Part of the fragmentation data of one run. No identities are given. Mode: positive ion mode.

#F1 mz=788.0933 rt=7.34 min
{"m_z": [124.9998,184.0735,185.0762,186.0775,598.5511,722.5394,770.6022,781.6148,785.0817,786.0801],
 "height": [0.03,1.00,0.18,0.04,0.02,0.05,0.04,0.15,0.02,0.02]}

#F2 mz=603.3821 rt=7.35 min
{"m_z": [143.0150,143.9073,161.0296,329.2117,347.2269,515.4061,518.4865,532.4370,571.0235],
 "height": [0.89,0.02,0.12,0.36,0.06,1.00,0.05,0.35,0.07]}

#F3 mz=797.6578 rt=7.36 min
{"m_z": [184.0733,185.0757,655.5605,785.6479],
 "height": [1.00,0.06,0.02,0.12]}

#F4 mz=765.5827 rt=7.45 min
{"m_z": [124.9996,184.0732,185.0755,186.0772,492.3421,510.3537,579.5275,580.5323,762.5971],
 "height": [0.02,0.97,0.10,0.07,0.01,0.02,0.02,0.01,1.00]}

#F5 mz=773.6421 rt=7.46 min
{"m_z": [184.0731,185.0759,186.0759,631.5594,762.5983,765.6063,771.6129],
 "height": [1.00,0.08,0.01,0.02,0.06,0.16,0.01]}

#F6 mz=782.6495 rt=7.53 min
{"m_z": [149.0225,167.0332,184.0725,191.0686,209.0793,262.2519,391.2828,549.4850,602.5831,764.6375],
 "height": [1.00,0.16,0.96,0.10,0.09,0.16,0.21,0.40,0.19,0.44]}

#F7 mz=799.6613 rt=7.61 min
{"m_z": [184.0735,185.0762,781.6538,786.6061,788.6143,789.6191,797.1002,799.6623],
 "height": [0.30,0.01,0.01,0.16,0.02,0.01,0.01,1.00]}

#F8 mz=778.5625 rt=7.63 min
{"m_z": [184.0727,387.2874,392.2892,631.5654,637.5507,762.5971,770.1481,772.6174,778.5674],
 "height": [0.17,0.04,0.01,0.01,0.01,0.12,0.01,1.00,0.12]}

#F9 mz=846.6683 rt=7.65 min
{"m_z": [184.0734,628.5320,752.5232,788.6129,793.6567,811.5860,811.6653],
 "height": [0.49,0.01,0.02,0.63,0.02,0.05,1.00]}

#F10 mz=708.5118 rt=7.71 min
{"m_z": [439.2039,495.2665,551.3248,601.5183,607.3893,619.5342,636.5530,663.4526,685.4364,708.5104],
 "height": [0.08,0.37,0.35,0.23,0.43,0.06,0.13,1.00,0.49,0.55]}

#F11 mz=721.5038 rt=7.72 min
{"m_z": [59.0628,495.2659,551.3278,580.5361,601.5153,607.3900,663.4523,685.4351,708.5108,721.5057],
 "height": [0.09,0.11,0.12,0.08,0.06,0.17,0.33,0.13,0.25,1.00]}

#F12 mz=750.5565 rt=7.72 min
{"m_z": [495.2651,551.3266,580.5356,607.3886,663.4509,685.4317,708.5093,721.5038,721.5748,750.5574],
 "height": [0.05,0.07,0.11,0.08,0.19,0.07,0.13,1.00,0.13,0.25]}

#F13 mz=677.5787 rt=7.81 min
{"m_z": [59.0628,369.3498,383.3220,384.3165,440.3794,601.5167,617.1750,677.5746],
 "height": [0.15,0.02,0.03,0.02,0.02,1.00,0.02,0.23]}

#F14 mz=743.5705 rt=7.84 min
{"m_z": [184.0738,317.2122,339.2877,369.3499,392.2908,462.2934,589.5485,703.5649,730.5687,738.5961],
 "height": [0.04,0.04,0.44,0.35,0.23,0.04,0.10,0.04,1.00,0.15]}

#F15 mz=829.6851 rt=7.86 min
{"m_z": [184.0730,185.0753,667.6387,766.5486,771.6044,799.6631,822.6376,825.6664,829.6746],
 "height": [0.23,0.01,0.01,0.01,0.01,0.41,0.01,1.00,0.36]}

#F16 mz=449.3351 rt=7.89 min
{"m_z": [59.0628,149.0229,167.0342,209.0814,262.2517,279.1558,391.2846,436.3304,436.3472,449.3349],
 "height": [1.00,0.28,0.06,0.05,0.04,0.04,0.13,0.04,0.07,0.17]}

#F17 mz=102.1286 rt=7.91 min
{"m_z": [53.0041,57.0724,58.0689,60.0468,60.0835,102.1288],
 "height": [0.02,0.01,0.02,1.00,0.44,0.61]}

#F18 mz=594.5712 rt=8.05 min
{"m_z": [224.2355,236.2357,254.2440,264.2668,369.3491,478.3959,558.5544,576.5678,577.4470,594.5756],
 "height": [0.05,0.55,0.07,0.17,0.35,0.07,0.24,1.00,0.04,0.17]}

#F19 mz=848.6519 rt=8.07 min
{"m_z": [184.0726,603.5308,790.6231,790.6600,799.6598,809.6802,827.6929,848.6458],
 "height": [0.34,0.02,0.03,0.02,0.30,0.02,1.00,0.81]}

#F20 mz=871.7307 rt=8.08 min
{"m_z": [184.0726,790.6227,799.6608,811.6527,813.6782,827.6936,848.6480,871.7314],
 "height": [0.34,0.05,0.14,0.02,0.92,0.49,1.00,0.15]}

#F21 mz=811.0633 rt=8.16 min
{"m_z": [184.0729,262.2531,627.5817,630.6115,643.5242,684.1960,751.5750,752.5795,774.6332,792.6678],
 "height": [0.29,0.02,0.07,0.03,0.19,0.07,0.10,0.02,1.00,0.04]}

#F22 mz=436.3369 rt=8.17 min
{"m_z": [57.0784,71.0864,71.0943,121.0268,149.0237,167.0360,279.1570,391.2826,436.3374],
 "height": [0.01,0.04,0.03,0.02,1.00,0.19,0.12,0.30,0.23]}

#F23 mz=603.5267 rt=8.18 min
{"m_z": [149.0591,163.1114,167.0703,205.1221,219.1729,419.3514,475.4124,531.4758,548.5032,603.5337],
 "height": [0.24,0.08,0.08,0.04,0.04,0.85,1.00,0.10,0.65,0.25]}

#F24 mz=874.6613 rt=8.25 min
{"m_z": [184.0727,547.4686,629.4787,652.5966,776.5883,787.6637,816.6442,827.6956,835.6635,874.6643],
 "height": [0.08,0.01,0.01,0.15,0.29,0.01,0.03,0.03,1.00,0.52]}

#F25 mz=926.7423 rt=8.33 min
{"m_z": [184.0734,599.4980,611.4642,783.6735,801.6791,891.7004,909.7090],
 "height": [0.44,0.01,0.01,0.03,1.00,0.03,0.01]}

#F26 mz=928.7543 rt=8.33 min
{"m_z": [599.4998,611.4639,613.4774,769.5934,801.6782,875.7042,891.7033,893.7164,926.7250,928.7523],
 "height": [0.15,0.06,0.23,0.12,0.62,0.09,0.07,0.27,0.60,1.00]}

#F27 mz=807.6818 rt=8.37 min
{"m_z": [184.0723,411.3479,419.3519,467.4064,475.4120,548.4990,550.6247,628.5490,748.6184,807.6877],
 "height": [0.07,0.05,0.11,0.05,0.22,0.17,1.00,0.14,0.10,0.59]}

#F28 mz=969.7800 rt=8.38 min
{"m_z": [59.0631,475.4115,548.5021,550.6263,628.5480,748.6133,807.5809,807.6377,807.6860,969.7787],
 "height": [0.04,0.04,0.04,0.17,0.03,0.05,0.23,0.10,0.25,1.00]}

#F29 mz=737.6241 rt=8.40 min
{"m_z": [59.0628,223.0902,334.2119,369.3560,370.3523,449.2975,449.3347,720.5791,737.6169],
 "height": [0.96,0.07,0.05,0.07,0.12,0.04,1.00,0.17,0.74]}

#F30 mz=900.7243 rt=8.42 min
{"m_z": [184.0732,293.2102,573.4872,603.4583,629.4742,758.5671,842.6618,865.6922,883.6981,900.7178],
 "height": [0.10,0.06,0.15,0.20,0.26,0.60,0.77,0.06,0.08,1.00]}

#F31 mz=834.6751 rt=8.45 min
{"m_z": [184.0728,252.2671,264.2678,282.2785,579.5316,586.5898,604.5995,614.5710,622.6105,834.6728],
 "height": [0.02,0.02,0.17,0.02,0.23,0.04,0.40,0.02,0.08,1.00]}

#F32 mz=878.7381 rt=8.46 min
{"m_z": [184.0734,264.2683,549.4845,579.5336,604.5988,622.6091,719.5765,834.5879,834.6747,843.7039],
 "height": [0.07,0.02,0.04,0.07,0.12,0.03,0.03,0.09,1.00,0.05]}

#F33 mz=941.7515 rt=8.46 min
{"m_z": [184.0727,549.4872,579.5318,604.5967,719.5798,834.6014,834.6747,843.7007,878.6881,941.7479],
 "height": [0.08,0.06,0.05,0.07,0.04,0.12,0.74,0.09,1.00,0.65]}

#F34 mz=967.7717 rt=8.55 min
{"m_z": [59.0627,599.5003,629.4724,869.7176,891.7103,904.7507,909.7129,926.7349,945.7780,967.7642],
 "height": [0.04,0.08,0.15,0.06,0.03,0.15,0.05,0.37,1.00,0.60]}

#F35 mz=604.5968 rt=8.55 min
{"m_z": [163.1071,165.0898,165.1112,214.1573,236.2353,264.2698,303.2316,429.2809,429.3667,604.5998],
 "height": [0.09,0.70,0.07,0.11,0.16,0.36,0.10,0.08,0.52,1.00]}

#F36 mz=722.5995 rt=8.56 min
{"m_z": [184.0728,335.2180,369.3515,429.3742,604.6000,630.6171,663.5720,687.5687,703.5626,722.6016],
 "height": [0.03,0.10,0.39,0.04,0.06,0.06,0.05,0.03,1.00,0.14]}

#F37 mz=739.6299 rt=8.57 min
{"m_z": [59.0632,335.2191,369.3501,604.5989,630.6173,703.5595,722.5081,722.6085,726.6362,739.6315],
 "height": [0.26,0.04,0.34,0.04,0.04,0.68,0.03,0.10,0.53,1.00]}

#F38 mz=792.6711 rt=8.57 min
{"m_z": [184.0733,369.3501,604.5977,703.5622,722.6078,726.5447,726.6357,739.6354,763.6119,792.6682],
 "height": [0.10,0.16,0.03,0.42,0.09,0.03,0.36,1.00,0.61,0.14]}

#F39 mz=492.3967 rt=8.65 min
{"m_z": [102.1276,149.0247,167.0342,191.0642,261.1635,391.2845,419.2252,436.3423,475.2927,478.3902],
 "height": [1.00,1.00,0.41,0.08,0.16,0.86,0.11,0.53,0.18,0.79]}

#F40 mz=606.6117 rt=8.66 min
{"m_z": [149.0235,266.2820,363.1686,391.2820,436.3410,475.2937,478.3823,492.4029,588.5991,606.6162],
 "height": [0.15,0.27,0.07,0.18,0.23,0.08,0.20,0.14,0.23,1.00]}

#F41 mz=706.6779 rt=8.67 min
{"m_z": [59.0625,262.2523,264.2682,280.2638,282.2772,606.6154,612.6071,630.6149,648.6272,706.6784],
 "height": [0.04,0.37,0.13,0.05,0.03,0.11,0.11,1.00,0.26,0.14]}

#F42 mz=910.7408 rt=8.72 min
{"m_z": [573.4864,593.4562,595.4701,597.4865,599.5019,852.6819,857.7036,875.7110,876.6896,907.6979],
 "height": [0.02,0.02,0.10,0.05,0.06,0.02,0.02,1.00,0.04,0.67]}

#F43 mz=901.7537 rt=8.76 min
{"m_z": [59.0621,184.0729,618.6148,644.6326,750.5555,750.6371,841.7102,842.6068,866.6990,884.7000],
 "height": [0.02,0.11,0.06,0.05,0.04,0.18,1.00,0.12,0.02,0.02]}

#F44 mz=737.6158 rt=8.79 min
{"m_z": [59.0630,293.2110,311.2219,369.3502,658.6061,679.5653,735.2469,737.6158],
 "height": [0.19,0.04,0.02,0.18,0.44,0.03,0.01,1.00]}

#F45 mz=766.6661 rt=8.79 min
{"m_z": [88.1131,369.3502,658.6052,737.6151,766.6660],
 "height": [0.11,0.07,0.20,1.00,0.50]}

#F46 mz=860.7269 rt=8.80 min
{"m_z": [545.4528,547.4663,549.4835,597.4829,658.6080,737.6139,766.5652,766.6660,825.6924,860.7293],
 "height": [0.05,0.07,0.07,0.10,0.18,1.00,0.07,1.00,0.86,0.43]}

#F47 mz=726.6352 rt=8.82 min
{"m_z": [335.2184,369.3495,370.3543,371.3586,663.5682,698.6022,703.5607,705.4939,722.6032,726.6340],
 "height": [0.06,0.54,0.04,0.03,0.03,0.08,1.00,0.03,0.08,0.66]}

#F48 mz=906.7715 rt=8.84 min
{"m_z": [575.5006,577.5170,589.4809,615.4941,629.4747,837.6744,852.6831,871.7315,902.7318,906.7686],
 "height": [0.16,0.19,0.16,0.26,0.27,0.40,0.85,0.25,0.83,1.00]}

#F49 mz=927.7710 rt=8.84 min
{"m_z": [577.5159,589.4800,615.4943,747.6091,837.6797,852.6851,871.7349,902.7228,906.7702,927.7679],
 "height": [0.27,0.19,0.29,0.19,0.21,0.43,0.30,0.49,0.81,1.00]}

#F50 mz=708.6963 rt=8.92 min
{"m_z": [59.0631,264.2682,614.6171,632.6305,650.6428,672.6234,708.6951],
 "height": [0.07,0.04,0.02,0.18,0.03,1.00,0.26]}

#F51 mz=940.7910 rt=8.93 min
{"m_z": [637.4747,672.6271,829.7100,877.7222,878.6971,905.7405,917.7159,940.7875],
 "height": [0.01,0.01,0.05,0.04,0.25,0.01,1.00,0.28]}

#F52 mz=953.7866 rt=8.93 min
{"m_z": [59.0629,597.4825,829.7070,877.7231,878.6957,905.7488,917.7166,940.6948,940.7891,953.7842],
 "height": [0.05,0.03,0.05,0.11,0.29,0.04,1.00,0.06,0.55,0.87]}

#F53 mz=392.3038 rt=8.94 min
{"m_z": [71.0872,121.0273,149.0228,150.0261,167.0335,168.0358,191.0703,209.0795,279.1607,280.1614],
 "height": [0.03,0.02,1.00,0.49,0.12,0.08,0.02,0.02,0.02,0.05]}

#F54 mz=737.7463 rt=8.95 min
{"m_z": [59.0625,88.1132,149.0228,150.0260,167.0325,264.2663,392.2842,632.6304,650.6400,737.7441],
 "height": [0.09,0.42,0.23,0.10,0.03,0.04,0.08,0.15,0.07,1.00]}

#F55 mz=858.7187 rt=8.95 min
{"m_z": [264.2661,547.4702,561.4492,613.4781,632.6319,650.6396,737.6135,737.7443,841.6826,858.7086],
 "height": [0.03,0.04,0.04,0.06,0.18,0.07,0.33,1.00,0.14,0.19]}

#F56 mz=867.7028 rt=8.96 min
{"m_z": [547.4686,561.4495,587.4616,613.4777,632.6320,737.6140,737.7452,841.6868,858.7092,867.6985],
 "height": [0.03,0.03,0.02,0.06,0.06,0.12,0.35,0.10,0.14,1.00]}

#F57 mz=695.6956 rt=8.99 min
{"m_z": [252.2703,264.2675,282.2798,301.2150,369.3500,580.5396,614.6204,632.6315,650.6401,669.5584],
 "height": [0.02,0.31,0.05,0.03,0.43,0.08,0.09,1.00,0.11,0.31]}

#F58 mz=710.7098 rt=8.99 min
{"m_z": [323.1979,341.2072,369.3504,370.3538,580.5384,632.6309,650.6379,669.5571,704.5809,710.7093],
 "height": [0.07,0.44,1.00,0.07,0.09,0.62,0.11,0.36,0.23,0.18]}

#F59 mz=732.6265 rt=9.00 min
{"m_z": [341.2087,342.2118,369.3503,632.6308,669.5642,704.5760,709.5497,709.6918,710.5541,732.6244],
 "height": [0.08,0.02,0.23,0.11,0.07,0.03,0.89,0.07,1.00,0.34]}

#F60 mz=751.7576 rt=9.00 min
{"m_z": [102.1290,341.2079,369.3517,632.6279,669.5547,709.5484,710.5514,732.6248,745.6195,751.7639],
 "height": [0.10,0.07,0.28,0.10,0.07,0.80,0.93,0.55,1.00,0.19]}

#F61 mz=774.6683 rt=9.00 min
{"m_z": [88.1125,369.3506,709.5501,709.6981,710.5534,732.6271,745.6188,751.5712,751.7540,774.6642],
 "height": [0.22,0.24,0.81,0.12,1.00,0.59,0.87,0.11,0.26,0.61]}

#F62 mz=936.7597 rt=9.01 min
{"m_z": [575.5011,599.5007,601.5161,613.4791,875.7084,893.7199,901.7242,904.7415,910.7276,936.7534],
 "height": [0.15,0.26,0.14,0.14,0.17,0.17,0.62,0.17,0.53,1.00]}

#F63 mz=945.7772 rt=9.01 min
{"m_z": [575.4993,599.5007,601.5155,621.4812,893.7170,901.7236,904.7342,910.7261,936.7475,945.7791],
 "height": [0.13,0.31,0.18,0.10,0.08,0.73,0.09,0.28,1.00,0.73]}

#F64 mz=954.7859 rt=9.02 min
{"m_z": [575.5007,599.5032,601.5156,893.7175,901.7209,910.7260,919.7315,936.7485,945.7759,954.7863],
 "height": [0.08,0.12,0.12,0.05,0.46,0.15,0.05,0.53,0.71,1.00]}

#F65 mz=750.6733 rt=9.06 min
{"m_z": [88.1134,343.1549,369.3504,633.6337,651.6409,693.3455,705.4988,709.3772,710.3834,750.6635],
 "height": [0.11,0.01,0.05,0.03,0.01,0.01,0.01,0.76,0.01,1.00]}

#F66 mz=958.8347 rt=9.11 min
{"m_z": [88.1130,603.5295,851.7071,878.6947,886.7383,893.7141,894.7271,923.7655,929.7820,958.8284],
 "height": [0.08,0.02,0.03,0.03,0.02,1.00,0.03,0.03,0.91,0.87]}

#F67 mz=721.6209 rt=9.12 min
{"m_z": [59.0630,317.2081,369.3494,370.3535,634.6437,652.6566,685.5479,686.5505,686.6358,721.6180],
 "height": [0.21,0.07,0.04,0.03,0.16,0.22,1.00,0.90,0.52,0.81]}

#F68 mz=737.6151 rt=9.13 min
{"m_z": [59.0630,370.3570,634.6462,652.6581,685.5455,686.5522,686.6379,721.6176,721.7501,737.6116],
 "height": [0.06,0.05,0.11,0.10,0.54,0.45,0.30,1.00,0.04,0.57]}

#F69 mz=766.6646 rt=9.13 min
{"m_z": [88.1127,634.6442,652.6527,685.5483,686.5537,686.6400,721.6200,737.6031,737.7460,766.6679],
 "height": [0.11,0.09,0.07,0.37,0.36,0.22,0.65,1.00,0.17,0.70]}

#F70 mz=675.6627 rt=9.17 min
{"m_z": [161.1313,243.2098,303.2295,360.3503,367.3331,369.3498,640.6255,658.6378,671.5712,675.6590],
 "height": [0.01,0.01,0.03,0.21,0.02,0.39,1.00,0.02,0.29,0.14]}

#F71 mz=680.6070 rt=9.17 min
{"m_z": [360.3500,367.3351,369.3504,640.6255,645.5591,663.4476,671.5718,675.6537,680.6159],
 "height": [0.21,0.05,0.37,1.00,0.06,0.03,0.14,0.11,0.47]}

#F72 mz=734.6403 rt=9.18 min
{"m_z": [161.1321,369.3510,640.6253,671.5729,680.6176,695.5694,711.5654,716.6266,730.6090,734.6389],
 "height": [0.03,1.00,0.05,0.04,0.05,0.08,0.64,0.06,0.08,0.55]}

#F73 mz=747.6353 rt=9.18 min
{"m_z": [59.0628,369.3508,671.5757,695.5792,711.5638,716.6299,730.6078,734.5606,734.6416,747.6371],
 "height": [0.34,0.94,0.05,0.06,0.68,0.14,0.08,0.05,0.81,1.00]}

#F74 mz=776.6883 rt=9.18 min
{"m_z": [88.1129,369.3505,680.6249,695.5755,711.5616,716.6340,730.6028,734.6396,747.6332,776.6854],
 "height": [0.46,0.47,0.04,0.03,0.33,0.07,0.05,0.43,1.00,0.84]}

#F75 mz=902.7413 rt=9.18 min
{"m_z": [369.3513,575.5005,605.4766,629.4782,711.5648,734.6390,747.6342,776.6868,867.7372,902.7465],
 "height": [0.19,0.06,0.04,0.06,0.21,0.28,0.53,0.75,0.38,1.00]}

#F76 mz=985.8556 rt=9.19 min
{"m_z": [597.4835,776.6821,867.7377,879.7397,902.7441,907.7582,919.7308,942.7144,942.8047,985.8544],
 "height": [0.04,0.04,0.03,0.10,0.07,0.10,1.00,0.09,0.54,0.26]}

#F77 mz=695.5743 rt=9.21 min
{"m_z": [161.1309,301.2138,319.2217,320.2259,369.3492,580.5332,640.6248,671.5682,688.5692,695.5793],
 "height": [0.02,0.02,0.02,0.02,0.38,0.04,0.52,0.05,1.00,0.18]}

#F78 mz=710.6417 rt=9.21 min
{"m_z": [147.1162,161.1321,303.2307,367.3343,369.3508,671.5704,688.5775,692.6291,706.6075,710.6399],
 "height": [0.02,0.03,0.02,0.05,1.00,0.15,0.03,0.05,0.05,0.24]}

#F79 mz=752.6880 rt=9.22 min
{"m_z": [88.1136,369.3499,370.3542,671.5697,692.6264,710.6371,717.6343,735.5634,735.6398,752.6848],
 "height": [0.45,0.83,0.37,0.13,0.11,0.34,0.09,0.60,1.00,0.65]}

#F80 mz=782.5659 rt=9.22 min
{"m_z": [184.0722,369.3504,370.3530,671.5681,692.6231,710.6378,735.5641,735.6419,752.6838,782.5615],
 "height": [0.25,0.41,0.17,0.10,0.06,0.25,0.40,0.82,0.63,1.00]}

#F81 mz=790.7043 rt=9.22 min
{"m_z": [102.1280,184.0723,369.3506,370.3520,710.6394,735.5621,735.6408,752.6857,782.5666,790.6995],
 "height": [0.22,0.34,0.30,0.09,0.23,0.34,0.56,0.56,1.00,0.48]}

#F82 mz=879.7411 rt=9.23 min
{"m_z": [184.0724,369.3494,735.5652,735.6447,752.6877,782.5659,790.6262,790.6980,810.5962,879.7332],
 "height": [0.15,0.04,0.07,0.14,0.11,0.22,0.06,0.11,0.51,1.00]}

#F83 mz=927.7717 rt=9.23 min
{"m_z": [184.0722,597.4810,735.6410,782.5624,790.7020,810.5929,879.7300,880.7225,892.7436,927.7679],
 "height": [0.10,0.04,0.03,0.06,0.03,0.13,0.63,1.00,0.04,0.70]}

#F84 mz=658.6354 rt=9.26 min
{"m_z": [279.2311,359.2954,360.3509,367.3342,369.3503,371.2939,371.3570,640.6265,647.4597,647.5733],
 "height": [0.07,0.04,0.18,0.05,0.41,0.02,0.04,0.98,0.04,1.00]}

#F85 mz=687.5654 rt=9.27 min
{"m_z": [301.2137,319.2246,367.3352,369.3514,640.6236,646.6505,647.5727,664.6030,664.6423,687.5667],
 "height": [0.01,0.05,0.02,0.26,0.11,0.03,0.10,0.03,0.07,1.00]}

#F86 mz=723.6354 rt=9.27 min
{"m_z": [59.0628,319.2230,369.3506,640.6257,647.5755,664.6407,687.5652,703.5530,703.6913,723.6339],
 "height": [0.23,0.04,0.08,0.07,0.05,0.03,1.00,0.13,0.50,0.55]}

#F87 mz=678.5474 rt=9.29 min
{"m_z": [292.2978,360.3497,361.3541,369.3492,370.3531,371.3567,642.6312,643.6345,660.6595,673.5766],
 "height": [0.07,0.22,0.06,0.18,0.14,0.08,0.10,1.00,0.19,0.20]}

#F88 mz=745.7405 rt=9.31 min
{"m_z": [88.1125,293.2126,311.2184,369.3503,579.5307,682.6290,696.5881,716.6873,720.5850,745.7338],
 "height": [0.13,0.03,0.04,1.00,0.03,0.05,0.41,0.20,0.19,0.11]}

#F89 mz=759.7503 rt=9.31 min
{"m_z": [184.0729,185.0753,311.2208,369.3494,696.5871,716.6899,720.5944,745.5862,745.6199,745.7435],
 "height": [0.39,0.05,0.04,1.00,0.55,0.22,0.26,0.08,0.04,0.15]}

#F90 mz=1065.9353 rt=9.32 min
{"m_z": [391.2826,575.4988,601.5141,613.4774,615.4934,640.6243,877.7229,895.7300,912.7538,981.8086],
 "height": [0.68,0.22,0.33,0.43,0.37,0.35,0.46,1.00,0.84,0.59]}

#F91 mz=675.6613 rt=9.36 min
{"m_z": [281.2835,360.3517,638.5780,640.6246,641.9100,642.2779,658.6367,675.6629],
 "height": [0.01,0.48,0.02,1.00,0.02,0.04,0.04,0.20]}

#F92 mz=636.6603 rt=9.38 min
{"m_z": [125.1329,268.2976,286.3030,296.3313,368.3859,618.6296,618.6561,618.6954,634.6110,636.6631],
 "height": [0.01,0.32,0.05,0.01,0.09,0.01,0.26,0.01,0.01,1.00]}

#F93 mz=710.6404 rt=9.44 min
{"m_z": [367.3352,369.3514,370.3547,371.3584,673.5864,675.5927,687.5642,703.5500,708.6250,710.6399],
 "height": [0.11,1.00,0.07,0.04,0.16,0.04,0.31,0.04,0.24,0.50]}

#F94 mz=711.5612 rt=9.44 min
{"m_z": [367.3361,369.3506,370.3539,371.3557,647.5771,673.5899,675.5930,687.5652,708.6259,711.5635],
 "height": [0.12,1.00,0.23,0.08,0.05,0.15,0.06,0.25,0.20,0.41]}

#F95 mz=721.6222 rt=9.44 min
{"m_z": [59.0635,369.3509,370.3545,687.5653,708.6273,710.5549,710.6398,711.5642,711.6438,721.6208],
 "height": [0.19,0.27,0.10,0.09,0.07,0.07,0.23,0.25,0.16,1.00]}

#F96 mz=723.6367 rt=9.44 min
{"m_z": [59.0632,369.3498,370.3499,687.5649,708.6238,710.6380,711.5656,711.6382,721.6202,723.6328],
 "height": [0.21,0.14,0.06,0.06,0.05,0.15,0.16,0.12,1.00,0.75]}

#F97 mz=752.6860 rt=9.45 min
{"m_z": [88.1137,369.3503,370.3558,687.5650,710.6392,711.5624,711.6428,721.6194,723.6330,752.6835],
 "height": [0.35,0.11,0.05,0.06,0.14,0.16,0.12,1.00,0.98,0.98]}

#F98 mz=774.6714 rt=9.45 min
{"m_z": [88.1128,369.3484,708.6321,710.6451,711.5651,711.6423,721.6216,723.6336,752.6816,774.6692],
 "height": [0.20,0.07,0.06,0.11,0.13,0.09,0.69,0.78,1.00,0.81]}

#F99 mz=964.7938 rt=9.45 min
{"m_z": [601.5142,603.5313,721.6188,723.6332,752.6809,774.6682,910.7784,929.7534,945.7474,964.7910],
 "height": [0.05,0.07,0.07,0.06,0.09,0.10,0.02,0.12,1.00,0.22]}

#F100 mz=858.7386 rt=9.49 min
{"m_z": [184.0726,547.4694,549.4833,573.4840,575.5006,599.5004,750.6716,795.6259,812.6115,841.6865],
 "height": [0.08,0.72,0.22,0.08,0.17,0.05,0.28,0.05,1.00,0.18]}

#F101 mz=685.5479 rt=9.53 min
{"m_z": [149.0214,279.1584,317.2084,370.3535,391.2819,413.2629,436.3421,478.3848,492.4016,685.5473],
 "height": [0.04,0.03,0.11,0.03,0.07,0.13,0.04,0.22,0.06,1.00]}

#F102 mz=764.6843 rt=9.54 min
{"m_z": [102.1280,184.0727,317.2073,413.2657,467.4052,478.3868,575.5040,685.5474,758.5632,764.6794],
 "height": [0.11,0.28,0.06,0.03,0.03,0.05,0.03,0.62,1.00,0.50]}

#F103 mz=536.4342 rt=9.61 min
{"m_z": [133.1010,157.1018,159.1184,165.0902,219.0585,279.0964,383.3294,429.3715,444.3717,536.4368],
 "height": [0.03,0.03,0.03,0.10,0.05,0.03,1.00,0.27,0.03,0.18]}

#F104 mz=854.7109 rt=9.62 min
{"m_z": [184.0728,383.3290,429.3725,439.3768,465.3919,536.4332,549.4867,577.5147,599.4999,738.6559],
 "height": [0.21,0.40,0.15,0.27,0.30,0.20,0.11,0.14,0.12,1.00]}

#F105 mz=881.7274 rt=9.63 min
{"m_z": [59.0627,184.0724,383.3292,439.3772,465.3899,577.5151,599.5010,738.6559,854.6993,881.7201],
 "height": [0.04,0.15,0.09,0.05,0.06,0.05,0.07,0.25,0.70,1.00]}

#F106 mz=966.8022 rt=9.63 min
{"m_z": [184.0723,603.5317,605.5464,629.5419,649.5150,738.6552,854.7018,881.7214,931.7685,966.8029],
 "height": [0.05,0.31,0.09,0.04,0.07,0.10,0.35,1.00,0.43,0.73]}

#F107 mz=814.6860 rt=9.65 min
{"m_z": [184.0730,517.4270,519.4409,575.5026,599.5009,601.5177,769.6271,784.5798,797.6594,814.6869],
 "height": [0.39,0.04,0.03,0.04,0.03,0.04,0.59,0.93,0.04,1.00]}

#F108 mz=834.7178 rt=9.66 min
{"m_z": [184.0728,517.4214,523.4716,575.5023,599.5004,601.5158,769.6271,784.5804,814.6846,834.7139],
 "height": [0.19,0.05,0.12,0.07,0.04,0.05,0.36,0.57,1.00,0.21]}

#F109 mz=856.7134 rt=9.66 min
{"m_z": [184.0727,543.4350,545.4550,599.5002,758.5695,784.5824,814.6824,840.6998,845.6569,856.7115],
 "height": [0.10,0.06,0.05,0.06,0.06,0.06,0.10,0.67,1.00,0.54]}

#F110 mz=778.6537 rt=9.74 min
{"m_z": [184.0733,478.3887,481.4248,491.3407,492.4029,505.4154,575.5005,743.6180,758.5653,761.6271],
 "height": [0.35,0.12,0.03,0.02,0.04,0.02,0.01,0.06,1.00,0.02]}

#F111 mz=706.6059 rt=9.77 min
{"m_z": [123.1181,135.1153,147.1175,217.2070,303.2310,369.3483,706.6121],
 "height": [0.11,0.39,0.12,0.05,0.09,1.00,0.97]}

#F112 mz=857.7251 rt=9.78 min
{"m_z": [59.0627,184.0731,557.4540,559.4696,597.4842,599.4985,837.6946,847.6733,854.7155,857.7248],
 "height": [0.07,0.06,0.05,0.07,0.08,0.07,0.04,1.00,0.73,0.85]}

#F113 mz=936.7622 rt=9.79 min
{"m_z": [549.4830,551.4980,575.4999,625.5143,847.6708,854.7154,857.7245,860.7271,919.7292,936.7603],
 "height": [0.26,0.09,0.07,0.41,0.17,0.11,0.29,0.57,0.10,1.00]}

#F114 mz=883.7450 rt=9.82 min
{"m_z": [59.0629,184.0725,571.4683,573.4847,597.4832,599.4995,851.7100,868.7311,880.7241,883.7427],
 "height": [0.16,0.05,0.54,0.39,0.40,0.19,0.21,0.64,0.62,1.00]}

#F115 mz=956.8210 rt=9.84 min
{"m_z": [88.1131,597.4843,599.4996,621.4835,623.4963,874.6904,901.7225,918.7452,927.7724,956.8123],
 "height": [0.04,0.14,0.15,0.10,0.06,0.08,0.09,1.00,0.80,0.55]}

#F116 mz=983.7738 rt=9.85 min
{"m_z": [88.1135,597.4846,599.5018,621.4824,874.6923,901.7217,918.7443,927.7723,956.6953,956.8134],
 "height": [0.06,0.14,0.10,0.10,0.19,0.12,1.00,0.74,0.11,0.99]}

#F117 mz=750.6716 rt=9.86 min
{"m_z": [88.1128,369.3495,467.4095,495.4424,523.4680,551.4958,663.5704,721.6163,740.6621,750.6700],
 "height": [0.45,0.92,0.52,0.29,0.25,0.26,0.24,0.95,0.52,1.00]}

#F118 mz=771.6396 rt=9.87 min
{"m_z": [369.3492,467.4038,495.4383,523.4733,663.5549,721.6151,740.6723,750.5523,750.6699,771.6362],
 "height": [0.77,0.44,0.18,0.22,0.25,0.56,0.48,0.47,1.00,0.79]}

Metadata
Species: Homo sapiens
Material: plasma
Title: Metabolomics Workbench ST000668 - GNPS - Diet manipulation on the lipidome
